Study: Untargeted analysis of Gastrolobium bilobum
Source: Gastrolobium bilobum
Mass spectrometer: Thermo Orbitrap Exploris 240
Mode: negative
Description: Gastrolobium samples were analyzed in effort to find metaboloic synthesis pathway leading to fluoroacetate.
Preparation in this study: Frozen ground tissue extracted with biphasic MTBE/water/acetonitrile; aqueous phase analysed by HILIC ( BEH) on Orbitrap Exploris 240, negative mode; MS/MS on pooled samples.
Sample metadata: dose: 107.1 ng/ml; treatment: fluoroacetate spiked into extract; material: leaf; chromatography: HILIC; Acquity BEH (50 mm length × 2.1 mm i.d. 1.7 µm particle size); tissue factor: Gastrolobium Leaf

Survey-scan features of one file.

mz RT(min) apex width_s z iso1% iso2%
308.9840 1.12 7.3e4 3 - - -
311.1350 1.12 5.8e4 2 - - -
433.2079 1.13 2.9e5 2 1 23 -
242.0670 1.13 1.7e5 4 - - -
228.0837 1.13 1.1e5 3 - - -
280.9157 1.13 9.0e4 5 - - -
450.1981 1.13 1.9e5 2 1 38 -
434.0940 1.13 1.9e5 3 - - -
311.1687 1.13 8.1e4 5 - - -
88.0040 1.13 7.4e4 3 - - -
371.0045 1.13 6.0e4 2 - - -
390.8702 1.13 5.5e4 2 - - -
280.0310 1.13 2.1e5 6 - - -
245.0069 1.13 9.9e4 4 - - -
287.1501 1.14 8.2e4 2 - - -
146.0347 1.14 5.4e4 16 - - -
262.9054 1.14 5.1e4 3 - - -
191.9315 1.14 4.8e4 2 - - -
120.0316 1.14 1.9e5 2 - - -
270.9460 1.14 1.4e5 2 - - -
291.9473 1.14 6.9e4 1 - - -
63.5042 1.14 5.5e4 1 - - -
178.8152 1.14 8.8e4 3 - - -
362.8753 1.14 5.4e4 1 - - -
568.2609 1.14 1.3e5 2 - - -
226.9818 1.15 7.5e4 3 - - -
226.0124 1.15 7.3e4 6 - - -
145.9418 1.15 5.0e4 2 - - -
551.2711 1.15 2.4e5 2 1 30 -
307.9348 1.15 1.3e5 5 - - -
412.1459 1.15 6.6e4 2 - - -
63.5042 1.15 5.3e4 1 - - -
325.1843 1.15 5.5e4 9 - - -
395.1556 1.15 4.5e4 1 - - -
129.9758 1.16 8.0e4 8 - - -
280.0424 1.16 1.3e5 2 - - -
323.0233 1.16 8.2e4 6 - - -
289.9240 1.16 6.0e4 5 - - -
340.9213 1.16 1.1e5 5 - - -
236.8303 1.16 6.0e4 7 - - -
323.1349 1.16 5.4e4 1 - - -
146.9386 1.16 5.8e5 5 - - -
342.9870 1.16 1.1e5 2 - - -
68.9959 1.16 7.1e4 5 - - -
176.8173 1.16 6.8e4 4 - - -
195.0510 1.16 5.2e5 6 - - -
281.0360 1.16 3.8e5 3 1 14 -
272.0260 1.16 3.2e5 6 - - -
417.0789 1.16 1.7e5 3 - - -
190.9342 1.16 5.9e4 4 - - -
184.0364 1.16 5.5e4 2 - - -
263.0392 1.17 9.2e4 1 - - -
173.0046 1.17 5.7e4 2 - - -
383.9905 1.17 5.2e4 2 - - -
63.5043 1.17 4.8e4 4 - - -
317.0880 1.17 1.6e5 3 - - -
437.2290 1.17 4.8e4 4 - - -
407.0520 1.17 1.5e5 2 - - -
441.1612 1.17 1.4e5 3 - - -
311.0497 1.17 6.7e4 2 - - -
388.9922 1.17 6.3e4 1 - - -
302.0456 1.17 4.9e4 1 - - -
258.9159 1.18 1.6e5 8 - - -
391.1360 1.18 1.5e5 2 - - -
143.0350 1.18 5.8e4 2 - - -
131.0350 1.18 5.2e4 4 - - -
439.1821 1.18 9.5e4 1 - - -
321.0828 1.18 6.6e4 3 - - -
147.0663 1.18 3.7e5 4 - - -
149.0455 1.18 3.4e5 5 - - -
253.0314 1.18 2.3e5 10 - - -
456.1723 1.18 9.3e4 2 - - -
436.8747 1.18 8.5e4 7 - - -
326.1180 1.18 6.2e4 2 - - -
235.9970 1.18 5.8e4 4 - - -
458.1517 1.19 1.7e5 3 - - -
236.0124 1.19 5.6e4 4 - - -
214.8730 1.19 5.4e4 2 - - -
68.0142 1.19 5.1e4 9 - - -
347.0984 1.19 5.0e4 1 - - -
325.0777 1.19 1.6e5 3 - - -
185.0222 1.19 8.9e4 4 - - -
315.0853 1.19 8.5e4 3 - - -
82.9719 1.19 4.9e4 8 - - -
162.9399 1.19 4.6e4 6 - - -
325.1141 1.19 3.6e5 3 - - -
393.1018 1.20 8.7e4 3 - - -
190.9228 1.20 4.8e4 4 - - -
213.8831 1.20 8.3e4 4 - - -
328.0787 1.20 5.9e4 2 - - -
197.9632 1.20 5.4e4 4 - - -
68.9958 1.20 8.5e4 1 - - -
496.2400 1.20 7.0e4 2 - - -
569.2238 1.20 6.4e4 1 - - -
479.2499 1.20 6.1e4 2 - - -
196.0544 1.20 6.1e4 4 - - -
173.0455 1.20 5.2e4 3 - - -
466.1929 1.21 1.5e5 4 - - -
212.0412 1.21 1.2e5 3 - - -
124.9840 1.21 8.5e4 6 - - -
84.0090 1.21 6.9e4 1 - - -
539.2136 1.21 5.6e4 1 - - -
133.0507 1.21 5.5e4 5 - - -
353.8490 1.21 6.1e4 1 - - -
453.2172 1.21 2.2e5 2 - - -
245.8948 1.21 1.2e5 4 - - -
240.9021 1.21 1.1e5 3 - - -
186.8976 1.21 1.9e5 5 - - -
215.8803 1.21 8.1e4 3 - - -
68.9957 1.21 6.1e4 1 - - -
335.8907 1.21 5.2e4 1 - - -
195.9060 1.21 4.7e4 5 - - -
258.0255 1.22 3.4e5 2 - - -
84.0091 1.22 1.1e5 1 - - -
141.8681 1.22 1.0e5 3 - - -
254.0288 1.22 8.8e4 1 - - -
210.8674 1.22 4.7e4 4 - - -
188.8947 1.22 4.6e4 6 - - -
318.7374 1.22 4.5e4 1 - - -
243.8992 1.22 3.3e5 4 - - -
425.1947 1.22 1.4e5 2 - - -
93.0206 1.22 1.4e5 2 - - -
102.9488 1.22 1.3e5 7 - - -
168.8872 1.22 9.6e4 4 - - -
510.0890 1.22 7.3e4 2 - - -
379.0995 1.22 6.2e4 4 - - -
189.8642 1.22 4.8e4 4 - - -
146.9660 1.22 5.8e5 6 - - -
447.0932 1.22 1.5e5 2 1 32 -
188.9331 1.22 1.4e5 20 - - -
326.9033 1.22 5.1e4 4 - - -
212.8849 1.22 1.7e5 4 - - -
189.9316 1.22 1.6e5 17 - - -
248.9218 1.22 9.4e4 7 - - -
503.2113 1.22 8.9e4 3 - - -
122.0247 1.23 8.5e4 2 - - -
314.0519 1.23 8.4e4 2 - - -
191.9321 1.23 6.3e4 2 - - -
136.9098 1.23 5.5e4 3 - - -
207.9186 1.23 2.9e5 8 - - -
192.9287 1.23 1.4e5 12 - - -
449.2029 1.23 1.1e5 4 - - -
326.1092 1.23 8.5e4 2 - - -
325.1504 1.23 5.2e4 4 - - -
362.1094 1.23 4.8e4 1 - - -
309.1192 1.23 7.8e4 3 - - -
144.9433 1.23 6.3e4 7 - - -
298.0779 1.23 6.3e4 2 - - -
163.9288 1.23 6.2e4 5 - - -
394.0992 1.24 1.7e5 2 - - -
226.9092 1.24 5.7e4 5 - - -
224.9088 1.24 1.8e5 5 - - -
175.9813 1.24 5.3e4 6 - - -
461.1665 1.24 1.5e5 2 - - -
331.1036 1.24 1.1e5 5 - - -
145.9417 1.24 6.4e4 1 - - -
265.8773 1.24 5.6e4 4 - - -
188.9493 1.24 4.8e4 5 - - -
377.1089 1.24 1.8e5 2 - - -
323.1349 1.24 1.6e5 4 - - -
85.0295 1.24 1.3e5 3 - - -
489.1978 1.24 6.5e4 2 - - -
281.0514 1.25 2.0e5 4 - - -
340.1250 1.25 1.2e5 3 - - -
431.1327 1.25 8.5e4 1 - - -
451.1379 1.25 6.3e4 2 - - -
388.8412 1.25 4.6e4 4 - - -
478.1568 1.25 2.6e5 2 1 27 -
551.2709 1.25 2.6e5 2 - - -
441.1614 1.25 1.8e5 2 1 24 -
506.1877 1.25 1.1e5 2 - - -
194.9243 1.25 6.7e4 6 - - -
80.0016 1.25 6.2e4 4 - - -
311.1348 1.25 6.1e4 3 - - -
189.0768 1.25 1.3e5 2 - - -
328.1250 1.25 6.7e4 3 - - -
194.9887 1.25 5.6e4 4 - - -
547.1572 1.25 5.6e4 5 - - -
458.1516 1.25 3.5e5 2 1 21 -
568.2611 1.25 3.1e5 1 1 22 -
171.9469 1.25 4.9e4 5 - - -
552.2744 1.26 8.3e4 1 - - -
144.9918 1.26 4.5e4 2 - - -
565.2862 1.26 4.5e4 1 - - -
495.1471 1.26 9.4e4 2 - - -
161.8845 1.26 5.7e4 9 - - -
117.0192 1.27 5.5e5 1 - - -
456.1723 1.27 1.9e5 1 - - -
425.1762 1.27 5.3e4 2 - - -
439.1826 1.27 1.2e5 1 - - -
197.0092 1.27 6.2e4 2 - - -
188.8877 1.27 4.8e4 11 - - -
68.9958 1.27 7.9e4 1 - - -
326.8299 1.27 5.1e4 3 - - -
437.1277 1.27 3.2e5 2 1 21 -
359.1115 1.27 2.9e5 3 1 24 38
161.0820 1.27 1.8e5 2 - - -
79.0176 1.27 4.5e4 3 - - -
307.8561 1.28 5.4e4 4 - - -
487.1243 1.28 6.7e4 3 - - -
388.1354 1.28 8.5e4 3 - - -
102.9488 1.28 1.2e5 13 - - -
184.9929 1.28 5.1e4 7 - - -
209.0667 1.28 5.2e4 4 - - -
172.9543 1.29 5.4e4 2 - - -
381.1149 1.29 5.2e4 2 - - -
360.0549 1.29 4.5e5 2 1 15 -
410.0517 1.29 9.3e4 2 - - -
68.9958 1.29 9.6e4 2 - - -
201.9969 1.29 8.0e4 3 - - -
189.8889 1.29 5.1e4 1 - - -
231.9381 1.29 5.0e4 1 - - -
444.1725 1.29 1.7e5 1 - - -
301.0153 1.29 1.6e5 2 - - -
288.9653 1.29 1.2e5 2 - - -
257.9473 1.29 9.1e4 2 - - -
257.0281 1.29 5.3e4 1 - - -
362.8748 1.30 1.4e5 3 - - -
427.1817 1.30 9.4e4 2 - - -
291.0357 1.30 8.3e4 2 - - -
244.8891 1.30 7.3e4 3 - - -
362.1095 1.30 6.5e4 3 - - -
185.0067 1.30 6.4e4 1 - - -
199.9418 1.30 6.1e4 2 - - -
89.0244 1.30 5.7e5 20 - - -
216.9441 1.30 4.1e5 3 - - -
206.9153 1.30 2.7e5 3 - - -
350.0730 1.30 2.2e5 2 - - -
505.2291 1.30 1.6e5 2 - - -
284.9316 1.30 8.0e4 3 - - -
255.0115 1.30 4.5e4 7 - - -
423.1792 1.30 1.9e5 2 1 20 -
379.0995 1.30 1.7e5 2 - - -
492.1360 1.30 5.3e4 1 - - -
132.8646 1.30 4.6e4 4 - - -
227.0607 1.30 4.5e5 0 - - -
227.0538 1.30 2.6e5 1 - - -
231.0122 1.30 8.0e4 2 - - -
208.9124 1.30 7.9e4 2 - - -
519.1718 1.30 6.6e4 2 - - -
192.8905 1.30 4.7e4 3 - - -
461.1666 1.31 1.4e5 1 - - -
73.0295 1.31 1.2e5 2 - - -
297.0465 1.31 1.2e5 2 - - -
214.9178 1.31 7.7e4 2 - - -
451.1376 1.31 5.6e4 1 - - -
491.2133 1.31 5.2e4 2 - - -
184.9928 1.31 5.0e4 2 - - -
187.8887 1.31 4.8e4 8 - - -
184.9842 1.31 4.8e4 2 - - -
506.2322 1.31 4.5e4 1 - - -
295.0307 1.31 3.5e5 3 1 13 -
478.1566 1.31 3.0e5 1 1 24 -
356.1200 1.31 1.4e5 2 - - -
501.1954 1.31 6.2e4 2 - - -
185.9262 1.31 6.2e4 4 - - -
297.0828 1.31 5.7e4 2 - - -
425.1766 1.31 5.6e4 1 - - -
365.1204 1.31 5.3e4 1 - - -
339.1297 1.31 1.1e5 2 - - -
288.9290 1.31 1.0e5 2 - - -
192.8997 1.31 6.7e4 4 - - -
59.0138 1.31 2.0e5 3 - - -
242.8920 1.31 1.2e5 2 - - -
269.9111 1.31 8.2e4 3 - - -
197.8522 1.31 7.3e4 3 - - -
161.0091 1.32 1.4e5 2 - - -
197.8080 1.32 5.4e4 1 - - -
146.9386 1.32 5.4e5 2 - - -
189.0041 1.32 4.2e5 2 1 11 -
297.8690 1.32 5.4e4 1 - - -
205.9942 1.32 5.0e4 4 - - -
251.9997 1.32 4.9e4 1 - - -
381.0315 1.32 4.8e4 2 - - -
257.8192 1.32 2.3e5 2 - - -
255.8222 1.32 2.1e5 2 - - -
261.8924 1.32 1.0e5 4 - - -
263.8894 1.32 8.6e4 2 - - -
259.8161 1.32 6.6e4 2 - - -
321.9037 1.32 5.8e4 6 - - -
210.8672 1.32 4.5e4 5 - - -
242.0154 1.32 2.2e5 3 - - -
224.0048 1.32 1.3e5 2 - - -
293.0128 1.32 8.6e4 4 - - -
202.0180 1.32 7.5e4 1 - - -
299.8661 1.32 4.9e4 1 - - -
357.8801 1.32 4.8e4 2 - - -
353.1090 1.33 3.5e5 2 1 13 -
177.0629 1.33 1.0e5 1 - - -
143.8653 1.33 9.7e4 11 - - -
370.0991 1.33 5.9e5 2 1 13 -
215.0327 1.33 1.7e5 2 - - -
343.0802 1.33 1.5e5 2 - - -
348.8589 1.33 9.9e4 5 - - -
57.0346 1.33 4.4e4 1 - - -
189.0768 1.33 2.3e5 2 - - -
293.0490 1.33 1.7e5 2 - - -
202.9285 1.33 1.3e5 4 - - -
179.0561 1.33 1.2e5 2 - - -
217.0298 1.33 6.4e4 2 - - -
149.0456 1.33 6.1e4 2 - - -
242.0518 1.33 5.9e5 2 1 6 -
297.1192 1.33 3.6e5 2 1 13 -
159.0299 1.33 1.7e5 2 - - -
492.1359 1.33 1.0e5 1 - - -
366.8572 1.33 1.0e5 8 - - -
427.1615 1.33 5.5e4 2 - - -
162.8935 1.33 5.2e4 8 - - -
345.0773 1.33 4.9e4 1 - - -
148.9188 1.33 4.6e4 1 - - -
314.1093 1.34 5.3e5 2 1 12 -
287.0904 1.34 1.8e5 1 - - -
190.8586 1.34 7.9e4 9 - - -
316.7392 1.34 7.3e4 4 - - -
472.1674 1.34 6.0e4 1 - - -
101.0244 1.34 4.8e4 2 - - -
189.8639 1.34 4.6e4 2 - - -
190.9341 1.34 4.6e4 4 - - -
146.9386 1.34 5.8e5 1 - - -
475.1821 1.34 2.3e5 2 1 22 -
365.1067 1.34 8.6e4 1 - - -
214.9965 1.34 7.6e4 4 - - -
208.0616 1.34 6.5e4 2 - - -
421.0963 1.34 5.6e4 2 - - -
475.1464 1.34 5.4e4 2 - - -
166.9937 1.34 5.0e4 3 - - -
184.8899 1.34 5.0e4 2 - - -
335.8910 1.34 1.3e5 8 - - -
68.9958 1.34 9.6e4 2 - - -
195.8553 1.34 5.9e4 11 - - -
68.0142 1.34 5.5e4 3 - - -
437.1220 1.35 3.0e5 1 1 18 29
328.1250 1.35 1.2e5 2 - - -
453.1979 1.35 9.6e4 1 - - -
470.1881 1.35 7.8e4 1 - - -
515.1384 1.35 7.3e4 1 - - -
289.0874 1.35 4.8e4 2 - - -
163.9289 1.35 4.6e4 7 - - -
155.8742 1.35 1.8e5 18 - - -
311.1350 1.35 1.2e5 2 - - -
214.0218 1.35 8.4e4 2 - - -
325.8623 1.35 5.7e4 7 - - -
442.1567 1.35 4.8e4 2 - - -
180.8129 1.35 5.2e4 5 - - -
183.8483 1.35 4.9e4 7 - - -
391.1149 1.35 4.6e4 1 - - -
151.0262 1.35 2.1e5 2 - - -
226.9092 1.35 7.6e4 3 - - -
162.8346 1.35 4.4e4 1 - - -
245.9842 1.36 1.5e5 17 - - -
338.8593 1.36 7.8e4 3 - - -
219.8455 1.36 5.7e4 8 - - -
190.9228 1.36 4.6e4 6 - - -
144.9433 1.36 5.9e4 10 - - -
68.9958 1.36 1.2e5 4 - - -
570.2772 1.36 5.0e4 1 - - -
185.8657 1.36 2.4e5 15 - - -
349.8672 1.36 1.4e5 8 - - -
227.0582 1.36 8.1e4 4 - - -
79.0176 1.36 4.7e4 4 - - -
497.1672 1.37 9.1e4 2 - - -
378.8694 1.37 6.4e4 2 - - -
251.9295 1.37 6.1e4 2 - - -
341.1456 1.37 5.8e4 4 - - -
191.8551 1.37 4.5e5 15 - - -
248.0800 1.37 3.0e5 2 2 29 -
364.8726 1.37 6.4e4 13 - - -
267.8478 1.37 5.4e4 7 - - -
317.8303 1.37 4.8e4 2 - - -
224.9086 1.37 2.5e5 3 - - -
199.8868 1.37 2.1e5 4 - - -
261.0251 1.37 2.0e5 2 - - -
274.9496 1.37 1.1e5 1 - - -
271.9214 1.37 7.9e4 7 - - -
190.8883 1.37 7.4e4 5 - - -
175.0248 1.37 6.1e4 1 - - -
358.1357 1.37 6.1e4 2 - - -
278.0519 1.37 5.5e4 2 - - -
184.9072 1.37 5.3e4 1 - - -
80.0016 1.37 4.6e4 4 - - -
170.8708 1.37 4.3e5 6 - - -
212.8810 1.37 3.1e5 2 - - -
172.8678 1.37 3.1e5 6 - - -
266.9192 1.37 1.9e5 2 - - -
222.9100 1.37 1.8e5 2 - - -
249.9292 1.37 1.8e5 2 - - -
153.9000 1.37 1.1e5 3 - - -
458.1880 1.37 7.5e4 1 - - -
186.9338 1.37 7.0e4 2 - - -
241.0722 1.37 6.9e4 3 - - -
428.8519 1.37 5.1e4 1 - - -
239.9003 1.38 3.7e5 2 - - -
232.9390 1.38 2.7e5 2 - - -
210.0409 1.38 2.3e5 1 - - -
271.0047 1.38 1.5e5 2 - - -
268.9198 1.38 1.5e5 2 - - -
463.0884 1.38 1.2e5 3 - - -
270.9154 1.38 7.0e4 2 - - -
154.9962 1.38 6.9e4 2 - - -
174.8650 1.38 6.2e4 3 - - -
